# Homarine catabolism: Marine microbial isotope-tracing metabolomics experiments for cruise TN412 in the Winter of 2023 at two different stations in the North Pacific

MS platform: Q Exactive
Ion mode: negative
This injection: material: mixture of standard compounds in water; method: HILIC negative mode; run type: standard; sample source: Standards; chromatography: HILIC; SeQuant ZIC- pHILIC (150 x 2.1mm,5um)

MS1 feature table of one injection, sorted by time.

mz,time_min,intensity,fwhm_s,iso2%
114.019,0.08,4.5e5,3,-
110.024,0.08,3.8e5,3,-
100.002,0.08,2.8e5,5,-
84.008,0.08,2.8e5,3,-
115.003,0.08,2.1e5,7,-
165.041,0.08,1.0e5,6,-
62.984,0.08,7.3e4,19,-
76.969,0.09,4.5e5,4,-
72.008,0.09,4.0e5,4,-
87.008,0.09,4.0e5,5,-
109.941,0.09,3.8e5,5,-
94.029,0.09,3.4e5,3,-
100.039,0.09,3.3e5,5,-
131.035,0.09,2.9e5,9,-
112.998,0.09,2.1e5,5,-
87.019,0.09,1.9e5,5,-
85.040,0.09,1.8e5,3,-
63.991,0.09,1.7e5,13,-
116.034,0.09,1.1e5,3,-
125.071,0.09,7.7e4,8,-
118.941,0.13,4.5e5,5,-
98.955,0.13,1.2e5,8,-
74.961,0.13,6.1e4,20,-
137.023,0.13,4.7e4,5,-
114.935,0.14,1.4e5,15,-
156.056,0.14,5.3e4,12,-
164.082,0.14,5.0e4,12,-
80.011,0.16,4.5e5,7,-
144.974,0.16,2.9e5,44,-
118.917,0.16,1.5e5,13,-
312.914,0.16,9.8e4,19,-
314.900,0.16,5.8e4,39,-
164.963,0.16,5.4e4,27,-
348.388,0.16,4.3e4,7,-
124.019,0.16,4.0e4,15,-
214.081,0.17,1.0e5,8,-
174.078,0.17,4.5e4,9,-
117.045,0.17,4.1e4,7,-
612.796,0.19,2.2e5,36,-
91.021,0.19,1.7e5,38,-
230.936,0.19,7.0e4,28,-
484.850,0.19,5.0e4,24,-
146.965,0.21,4.0e5,24,-
61.027,0.21,7.1e4,13,-
440.860,0.22,3.7e5,36,-
117.091,0.22,8.2e4,178,-
377.983,0.24,6.5e4,33,-
157.011,0.24,4.5e4,6,-
101.980,0.25,6.8e4,16,-
124.000,0.25,6.5e4,25,-
158.046,0.25,4.1e4,8,-
151.039,0.29,4.2e4,18,-
61.001,0.30,3.0e5,12,-
189.942,0.30,9.3e4,28,-
61.036,0.33,1.0e5,32,-
665.779,0.33,7.1e4,35,-
300.979,0.35,9.6e4,13,-
174.066,0.35,4.5e4,20,-
134.059,0.35,4.2e4,15,-
99.044,0.36,5.3e4,10,-
312.902,0.36,4.3e4,15,-
211.912,0.38,7.1e4,13,-
133.059,0.38,5.9e4,26,-
212.240,0.38,4.1e4,6,-
250.036,0.38,3.8e4,7,-
311.169,0.38,3.6e4,33,-
506.832,0.39,2.2e5,38,-
212.235,0.39,4.5e4,12,-
296.908,0.39,4.2e4,17,-
145.983,0.41,2.3e5,45,-
295.907,0.41,7.3e4,28,-
283.637,0.41,3.6e4,20,-
108.038,0.46,5.6e4,26,-
652.789,0.46,4.6e4,12,-
125.071,0.46,4.2e4,8,-
203.093,0.46,3.9e4,8,-
347.886,0.47,4.4e5,36,-
546.825,0.47,1.3e5,17,-
206.046,0.47,1.1e5,79,-
718.762,0.47,9.9e4,10,-
559.814,0.47,7.2e4,41,-
61.001,0.49,4.2e5,39,-
367.882,0.49,2.9e5,36,-
225.089,0.49,7.3e4,8,-
61.027,0.49,6.8e4,31,-
210.078,0.49,6.2e4,10,-
183.067,0.49,5.9e4,6,-
191.093,0.49,5.4e4,15,-
115.039,0.49,4.9e4,17,-
94.003,0.49,4.8e4,13,-
201.078,0.49,4.3e4,5,-
139.050,0.49,4.2e4,8,-
401.871,0.50,6.0e4,43,-
76.003,0.50,4.8e4,6,-
115.050,0.50,3.6e4,6,-
124.050,0.52,2.9e5,8,-
131.035,0.52,2.8e5,11,-
108.019,0.52,1.3e5,15,-
134.071,0.52,1.2e5,17,-
110.024,0.52,6.5e4,7,-
